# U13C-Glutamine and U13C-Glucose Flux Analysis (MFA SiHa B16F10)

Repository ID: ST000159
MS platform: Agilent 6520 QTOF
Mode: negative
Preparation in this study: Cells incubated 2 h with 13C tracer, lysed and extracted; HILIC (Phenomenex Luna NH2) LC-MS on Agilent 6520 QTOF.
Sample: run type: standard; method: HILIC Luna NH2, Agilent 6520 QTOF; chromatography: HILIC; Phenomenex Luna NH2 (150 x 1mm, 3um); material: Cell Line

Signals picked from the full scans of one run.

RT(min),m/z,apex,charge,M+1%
33.06,434.971,8.5e2,-,-
33.08,194.932,1.8e3,-,-
33.08,141.017,9.3e2,-,-
33.08,264.007,7.6e2,-,-
33.10,475.841,1.5e3,-,-
33.10,409.238,9.8e2,-,-
33.11,285.046,1.5e3,-,-
33.13,338.896,1.3e3,-,-
33.15,233.924,1.5e3,-,-
33.15,192.068,1.1e3,-,-
33.15,241.214,7.7e2,-,-
33.16,465.152,1.5e3,-,-
33.16,354.855,7.8e2,-,-
33.18,286.100,8.2e2,-,-
33.20,253.016,1.3e3,-,-
33.20,272.101,1.1e3,-,-
33.21,599.231,1.7e3,-,-
33.21,395.867,1.2e3,-,-
33.21,209.068,1.1e3,-,-
33.25,442.135,9.7e2,-,-
33.26,291.099,8.6e2,-,-
33.28,414.878,1.4e3,-,-
33.30,152.933,8.0e2,-,-
33.31,177.041,1.7e3,-,-
33.31,337.897,1.6e3,-,-
33.31,443.129,9.4e2,-,-
33.31,205.159,7.6e2,-,-
33.33,318.149,9.8e2,-,-
33.35,409.244,9.0e2,-,-
33.38,211.077,2.0e3,-,-
33.38,202.054,8.4e2,-,-
33.41,325.028,1.5e3,-,-
33.41,442.131,8.6e2,-,-
33.41,345.095,7.8e2,-,-
33.41,290.059,7.7e2,-,-
33.43,293.890,8.1e2,-,-
33.46,332.269,1.4e3,-,-
33.48,186.976,9.4e2,-,-
33.48,600.241,7.7e2,-,-
33.50,253.019,1.5e3,-,-
